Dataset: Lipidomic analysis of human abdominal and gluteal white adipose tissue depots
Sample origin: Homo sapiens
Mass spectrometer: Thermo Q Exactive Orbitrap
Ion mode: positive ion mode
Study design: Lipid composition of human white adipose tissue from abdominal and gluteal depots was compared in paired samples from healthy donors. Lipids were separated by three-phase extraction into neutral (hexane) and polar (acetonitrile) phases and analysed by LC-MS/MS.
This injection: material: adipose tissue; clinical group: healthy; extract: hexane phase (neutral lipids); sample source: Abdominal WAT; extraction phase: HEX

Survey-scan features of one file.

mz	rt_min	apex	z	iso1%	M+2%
368.265	0.36	2.1e4	-	-	-
411.173	0.41	2.4e4	-	-	-
689.995	0.45	2.7e4	-	-	-
711.506	0.45	2.7e4	-	-	-
348.878	0.45	2.3e4	-	-	-
452.234	0.50	2.5e4	-	-	-
862.786	0.50	2.5e4	-	-	-
371.316	0.50	2.1e4	-	-	-
356.353	0.54	2.1e4	-	-	-
280.235	0.54	2.1e4	-	-	-
291.195	0.58	2.6e4	-	-	-
426.325	0.58	2.6e4	-	-	-
441.827	0.58	2.6e4	-	-	-
259.133	0.58	2.3e4	-	-	-
645.075	0.72	1.3e5	-	-	-
696.439	0.72	1.3e5	-	-	-
520.333	0.76	8.1e5	-	-	-
316.212	0.76	7.6e5	-	-	-
564.359	0.76	4.1e5	-	-	-
430.914	0.76	3.5e5	-	-	-
608.386	0.76	2.9e5	-	-	-
362.926	0.76	2.8e5	-	-	-
652.413	0.76	1.9e5	-	-	-
447.904	0.76	1.6e5	-	-	-
257.136	0.76	1.3e5	-	-	-
379.917	0.76	9.6e4	-	-	-
557.367	0.76	7.9e4	-	-	-
327.201	0.81	1.5e6	-	-	-
261.112	0.81	1.5e6	1	9	-
476.307	0.81	1.4e6	-	-	-
284.207	0.81	1.3e6	1	13	5
273.137	0.81	7.9e5	-	-	-
314.181	0.81	2.4e5	-	-	-
284.187	0.81	1.7e5	-	-	-
492.885	0.81	1.6e5	-	-	-
272.186	0.81	1.5e5	-	-	-
272.945	0.81	1.3e5	-	-	-
270.192	0.85	1.5e6	-	-	-
402.270	0.85	1.5e6	-	-	-
251.176	0.85	1.2e6	-	-	-
342.213	0.85	1.2e6	1	16	-
298.186	0.85	1.1e6	-	-	-
386.239	0.85	9.0e5	-	-	-
324.254	0.85	8.9e5	-	-	-
312.202	0.85	8.4e5	-	-	-
372.223	0.85	6.1e5	-	-	-
356.228	0.85	5.7e5	-	-	-
273.168	0.85	5.2e5	-	-	-
328.233	0.85	4.7e5	-	-	-
400.255	0.85	3.5e5	1	15	-
430.265	0.85	3.5e5	-	-	-
298.223	0.85	3.1e5	-	-	-
372.260	0.85	2.7e5	-	-	-
300.278	0.85	2.1e5	-	-	-
342.249	0.85	1.8e5	-	-	-
287.147	0.85	9.3e4	-	-	-
258.207	0.85	5.5e4	-	-	-
268.212	0.89	9.2e5	-	-	-
252.217	0.89	7.6e5	-	-	-
255.157	0.89	5.6e5	-	-	-
299.111	0.89	4.9e5	-	-	-
309.228	0.89	3.8e5	-	-	-
296.244	0.89	2.9e5	-	-	-
293.196	0.89	2.1e5	-	-	-
384.296	0.89	2.1e5	-	-	-
310.223	0.94	8.6e4	-	-	-
462.358	0.98	1.6e6	-	-	-
262.238	0.98	1.2e6	-	-	-
262.129	0.98	9.8e5	-	-	-
299.183	0.98	2.3e5	-	-	-
279.093	0.98	1.2e5	-	-	-
904.622	0.98	7.8e4	-	-	-
309.168	0.98	6.1e4	-	-	-
549.380	0.98	6.0e4	-	-	-
254.139	0.98	4.1e4	-	-	-
304.300	1.03	9.8e5	1	27	-
376.306	1.03	8.4e5	1	20	-
357.147	1.03	7.0e5	-	-	-
371.163	1.03	5.4e5	1	22	-
343.296	1.03	4.8e5	-	-	-
317.285	1.03	4.3e5	-	-	-
371.327	1.03	4.1e5	-	-	-
460.270	1.03	3.8e5	-	-	-
415.212	1.03	3.8e5	-	-	-
311.186	1.03	3.6e5	-	-	-
319.285	1.03	3.6e5	-	-	-
468.390	1.03	3.5e5	1	25	-
356.244	1.03	2.7e5	-	-	-
642.470	1.03	2.6e5	-	-	-
327.008	1.03	2.6e5	-	-	-
504.321	1.03	2.4e5	-	-	-
432.239	1.03	2.3e5	-	-	-
460.294	1.03	2.3e5	-	-	-
474.307	1.03	2.2e5	-	-	-
385.179	1.03	2.2e5	-	-	-
682.364	1.03	2.1e5	-	-	-
288.254	1.03	2.1e5	-	-	-
328.212	1.03	2.1e5	-	-	-
343.132	1.03	2.0e5	-	-	-
271.189	1.03	2.0e5	-	-	-
265.180	1.03	1.9e5	-	-	-
336.311	1.03	1.9e5	-	-	-
285.133	1.03	1.8e5	-	-	-
295.191	1.03	1.8e5	-	-	-
332.280	1.03	1.7e5	-	-	-
267.123	1.03	1.7e5	-	-	-
416.268	1.03	1.7e5	-	-	-
382.259	1.03	1.7e5	-	-	-
548.347	1.03	1.7e5	-	-	-
294.264	1.03	1.7e5	-	-	-
469.315	1.03	1.6e5	-	-	-
329.280	1.03	1.6e5	-	-	-
362.289	1.03	1.6e5	-	-	-
328.249	1.03	1.5e5	-	-	-
425.135	1.03	1.5e5	-	-	-
400.270	1.03	1.4e5	-	-	-
286.311	1.03	1.4e5	-	-	-
477.097	1.03	1.4e5	-	-	-
491.112	1.03	1.4e5	-	-	-
364.343	1.03	1.4e5	-	-	-
255.196	1.03	1.2e5	-	-	-
337.235	1.03	1.2e5	-	-	-
360.311	1.03	1.2e5	-	-	-
592.373	1.03	1.2e5	-	-	-
395.790	1.03	1.2e5	-	-	-
323.185	1.03	1.2e5	-	-	-
270.316	1.03	1.2e5	-	-	-
340.358	1.03	1.2e5	-	-	-
674.506	1.03	1.1e5	-	-	-
313.238	1.03	1.1e5	-	-	-
404.338	1.03	1.0e5	-	-	-
373.274	1.03	9.6e4	-	-	-
372.239	1.03	9.5e4	-	-	-
358.295	1.03	9.1e4	-	-	-
558.905	1.03	9.0e4	-	-	-
346.223	1.03	8.3e4	-	-	-
253.144	1.03	8.2e4	-	-	-
344.243	1.03	8.0e4	-	-	-
636.400	1.03	7.2e4	-	-	-
425.288	1.03	7.1e4	-	-	-
358.259	1.03	7.0e4	-	-	-
302.233	1.03	6.7e4	-	-	-
251.165	1.03	6.6e4	-	-	-
314.233	1.03	6.4e4	-	-	-
295.153	1.03	6.4e4	-	-	-
285.206	1.03	6.4e4	-	-	-
390.322	1.03	6.1e4	-	-	-
370.223	1.03	5.7e4	-	-	-
527.869	1.03	5.6e4	-	-	-
545.462	1.03	5.4e4	-	-	-
825.773	1.03	5.1e4	-	-	-
725.613	1.03	5.1e4	-	-	-
281.139	1.03	5.0e4	-	-	-
330.337	1.07	4.3e5	1	20	-
326.197	1.07	3.8e5	-	-	-
375.322	1.07	3.5e5	1	24	-
354.228	1.07	3.0e5	-	-	-
318.192	1.07	2.4e5	-	-	-
392.265	1.07	2.2e5	-	-	-
429.122	1.07	7.8e4	-	-	-
624.443	1.07	6.9e4	2	74	-
448.292	1.07	6.2e4	-	-	-
356.389	1.07	6.0e4	-	-	-
288.217	1.07	3.8e4	-	-	-
297.169	1.12	8.2e4	-	-	-
298.202	1.16	6.6e5	-	-	-
310.202	1.16	4.0e5	-	-	-
326.233	1.16	1.7e5	-	-	-
338.233	1.16	1.6e5	-	-	-
274.202	1.16	7.2e4	-	-	-
376.270	1.16	6.9e4	-	-	-
353.195	1.16	6.2e4	-	-	-
302.197	1.16	5.9e4	-	-	-
684.577	1.16	4.4e4	-	-	-
307.248	1.16	4.2e4	-	-	-
400.768	1.16	3.7e4	-	-	-
316.249	1.16	3.5e4	-	-	-
282.835	1.16	3.3e4	-	-	-
342.228	1.21	2.5e5	-	-	-
293.175	1.21	1.6e5	-	-	-
269.175	1.21	8.5e4	-	-	-
370.259	1.21	7.4e4	-	-	-
283.227	1.21	4.4e4	-	-	-
266.173	1.21	4.1e4	-	-	-
425.317	1.25	6.5e4	-	-	-
328.821	1.25	3.0e4	-	-	-
283.191	1.29	3.5e5	-	-	-
290.270	1.29	2.6e5	-	-	-
300.217	1.29	1.5e5	-	-	-
325.201	1.29	1.3e5	-	-	-
303.939	1.29	2.4e4	-	-	-
444.348	1.34	7.6e5	1	30	-
323.222	1.34	3.2e5	-	-	-
299.176	1.34	8.6e4	-	-	-
298.246	1.34	4.7e4	-	-	-
328.082	1.34	3.0e4	-	-	-
325.163	1.39	1.6e6	-	-	-
348.238	1.39	1.2e6	-	-	-
316.155	1.39	3.5e5	-	-	-
356.244	1.39	2.7e5	-	-	-
309.206	1.39	2.0e5	-	-	-
336.852	1.39	4.9e4	-	-	-
361.199	1.39	4.5e4	-	-	-
586.542	1.39	2.8e4	-	-	-
417.302	1.43	2.3e5	-	-	-
284.850	1.43	9.0e4	-	-	-
267.918	1.43	7.3e4	-	-	-
268.865	1.43	7.2e4	-	-	-
754.654	1.43	5.1e4	-	-	-
668.469	1.43	4.1e4	-	-	-
404.839	1.43	4.0e4	-	-	-
780.671	1.43	4.0e4	-	-	-
818.576	1.43	3.7e4	-	-	-
872.771	1.43	3.6e4	-	-	-
296.231	1.43	3.3e4	-	-	-
313.903	1.43	3.2e4	-	-	-
901.806	1.43	3.1e4	-	-	-
791.593	1.43	3.1e4	-	-	-
741.644	1.43	2.9e4	-	-	-
404.820	1.43	2.9e4	-	-	-
337.237	1.47	4.9e5	-	-	-
281.175	1.47	3.3e5	-	-	-
418.881	1.47	1.2e5	-	-	-
295.884	1.47	8.6e4	-	-	-
294.868	1.47	6.2e4	-	-	-
408.852	1.47	6.1e4	-	-	-
319.880	1.47	5.7e4	-	-	-
263.165	1.47	5.1e4	-	-	-
272.186	1.47	4.8e4	-	-	-
440.318	1.47	4.5e4	-	-	-
300.916	1.47	4.4e4	-	-	-
262.926	1.47	4.4e4	-	-	-
297.898	1.47	4.3e4	-	-	-
892.796	1.47	4.2e4	-	-	-
722.594	1.47	4.1e4	-	-	-
252.160	1.47	4.1e4	-	-	-
453.801	1.47	4.0e4	-	-	-
369.828	1.47	3.8e4	-	-	-
792.709	1.47	3.6e4	-	-	-
337.201	1.52	3.0e5	-	-	-
339.217	1.52	2.9e5	-	-	-
384.275	1.52	1.1e5	-	-	-
368.823	1.52	7.4e4	-	-	-
327.217	1.52	5.5e4	-	-	-
352.837	1.52	5.1e4	-	-	-
287.149	1.52	4.1e4	-	-	-
353.842	1.52	4.1e4	-	-	-
425.842	1.52	4.0e4	-	-	-
420.825	1.52	3.9e4	-	-	-
792.672	1.52	3.9e4	-	-	-
500.396	1.52	3.5e4	-	-	-
557.368	1.52	3.5e4	-	-	-
474.380	1.52	3.4e4	-	-	-
293.175	1.57	9.8e5	1	20	-
312.254	1.57	5.4e5	-	-	-
338.233	1.57	2.9e5	-	-	-
294.879	1.57	1.3e5	-	-	-
340.864	1.57	6.3e4	-	-	-
310.202	1.57	6.2e4	-	-	-
265.217	1.57	5.7e4	-	-	-
281.211	1.57	5.2e4	-	-	-
600.521	1.57	3.3e4	-	-	-
528.427	1.57	3.2e4	-	-	-
313.144	1.61	1.3e6	1	21	-
358.202	1.61	1.2e6	1	24	-
335.126	1.61	1.2e6	1	20	-
351.100	1.61	6.5e5	1	21	-
385.813	1.61	7.1e4	-	-	-
286.949	1.61	5.5e4	-	-	-
301.840	1.61	2.9e4	-	-	-
302.306	1.66	4.4e5	-	-	-
372.275	1.66	5.0e4	-	-	-
372.067	1.66	2.5e4	-	-	-
269.248	1.70	2.4e5	-	-	-
314.306	1.70	6.1e4	-	-	-
369.888	1.70	2.6e4	-	-	-
270.215	1.74	5.2e4	-	-	-
552.395	1.74	3.3e4	-	-	-
260.158	1.74	3.1e4	-	-	-
319.225	1.74	2.3e4	-	-	-
267.172	1.79	8.0e5	1	16	-
411.095	1.79	5.8e4	-	-	-
337.274	1.79	4.0e4	-	-	-
344.300	1.79	2.6e4	-	-	-
423.276	1.79	2.5e4	-	-	-
324.217	1.84	1.1e6	1	21	-
317.115	1.84	6.7e5	-	-	-
255.232	1.84	7.1e4	-	-	-
532.385	1.84	5.0e4	-	-	-
297.083	1.84	4.7e4	-	-	-
323.932	1.84	3.9e4	-	-	-
363.831	1.84	3.4e4	-	-	-
624.945	1.84	3.3e4	-	-	-
341.233	1.84	3.1e4	-	-	-
791.593	1.84	2.8e4	-	-	-
421.233	1.88	4.7e5	-	-	-
444.310	1.88	4.4e5	-	-	-
488.359	1.88	7.7e4	-	-	-
389.112	1.88	7.6e4	-	-	-
602.931	1.88	4.7e4	-	-	-
476.839	1.88	4.0e4	-	-	-
358.296	1.88	3.0e4	-	-	-
346.010	1.88	2.8e4	-	-	-
273.185	1.92	9.9e4	-	-	-
336.196	1.92	8.6e4	-	-	-
284.908	1.92	6.9e4	-	-	-
486.868	1.92	5.6e4	-	-	-
444.332	1.97	7.7e4	-	-	-
386.290	1.97	6.7e4	-	-	-
732.549	1.97	5.0e4	-	-	-
327.217	1.97	5.0e4	-	-	-
352.306	1.97	3.5e4	-	-	-
302.233	1.97	3.3e4	-	-	-
688.522	2.01	1.0e5	-	-	-
400.306	2.01	6.6e4	-	-	-
435.871	2.01	4.2e4	-	-	-
370.129	2.01	3.5e4	-	-	-
322.903	2.01	2.7e4	-	-	-
644.495	2.06	1.7e5	1	40	-
291.195	2.06	5.2e4	-	-	-
766.532	2.06	4.6e4	-	-	-
305.269	2.06	2.6e4	-	-	-
600.469	2.10	2.8e5	1	34	-
362.866	2.10	1.2e5	-	-	-
722.506	2.10	1.1e5	1	35	-
462.331	2.10	5.0e4	-	-	-
592.373	2.10	2.8e4	-	-	-
751.630	2.10	2.5e4	-	-	-
556.443	2.15	4.3e5	1	33	-
299.178	2.15	4.3e5	-	-	-
641.468	2.15	4.1e5	-	-	-
678.480	2.15	1.9e5	1	38	-
598.444	2.15	1.0e5	-	-	-
426.325	2.15	4.1e4	-	-	-
576.379	2.15	3.5e4	-	-	-
261.093	2.15	3.0e4	-	-	-
634.454	2.19	4.2e5	1	36	-
340.249	2.19	1.2e5	-	-	-
368.280	2.19	7.6e4	-	-	-
466.364	2.19	5.1e4	-	-	-
620.405	2.19	2.7e4	-	-	-
263.237	2.19	2.5e4	-	-	-
590.427	2.23	7.5e5	1	34	8
512.417	2.23	6.5e5	1	29	-
774.549	2.23	5.3e4	-	-	-
367.883	2.23	3.3e4	-	-	-
448.364	2.23	3.1e4	-	-	-
557.367	2.23	2.6e4	-	-	-
468.390	2.28	9.2e5	1	25	-
425.215	2.28	6.8e5	-	-	-
403.233	2.28	6.5e5	-	-	-
448.291	2.28	3.1e5	-	-	-
325.237	2.28	4.6e4	-	-	-
479.262	2.28	3.0e4	-	-	-
376.306	2.32	2.7e5	-	-	-
407.337	2.32	4.3e4	-	-	-
296.231	2.32	3.8e4	-	-	-
290.284	2.32	3.3e4	-	-	-
280.236	2.32	3.2e4	-	-	-
603.534	2.32	2.5e4	-	-	-
424.364	2.37	1.1e6	1	23	3
772.543	2.37	4.3e5	-	-	-
323.222	2.37	1.5e5	-	-	-
287.222	2.37	1.0e5	-	-	-
379.856	2.37	6.5e4	-	-	-
369.264	2.37	6.1e4	-	-	-
507.331	2.37	5.6e4	-	-	-
485.347	2.37	5.0e4	-	-	-
668.468	2.37	4.1e4	-	-	-
373.275	2.37	3.3e4	-	-	-
684.575	2.37	3.2e4	-	-	-
552.412	2.41	1.4e6	-	-	-
508.385	2.41	1.3e6	1	30	6
464.359	2.41	1.1e6	-	-	-
380.338	2.41	7.9e5	1	21	-
728.517	2.41	6.4e5	1	41	11
363.311	2.41	2.1e5	-	-	-
441.321	2.41	1.6e5	-	-	-
293.248	2.41	8.2e4	-	-	-
463.304	2.41	7.5e4	-	-	-
652.552	2.41	3.4e4	-	-	-
596.438	2.46	1.3e6	1	36	-
486.380	2.46	1.4e5	-	-	-
368.280	2.46	1.0e5	-	-	-
377.310	2.46	6.8e4	-	-	-
329.280	2.46	5.3e4	-	-	-
404.302	2.46	3.8e4	-	-	-
284.267	2.46	3.3e4	-	-	-
397.295	2.50	4.9e5	1	28	-
336.311	2.50	3.4e5	1	19	-
442.353	2.50	2.4e5	1	27	-
340.249	2.50	1.8e5	-	-	-
419.277	2.50	1.4e5	-	-	-
412.379	2.50	1.3e5	-	-	-
271.154	2.50	6.5e4	-	-	-
352.837	2.50	3.5e4	-	-	-
398.327	2.55	4.0e5	1	23	-
329.173	2.55	3.6e5	-	-	-
307.191	2.55	2.9e5	-	-	-
375.251	2.55	2.8e5	1	19	-
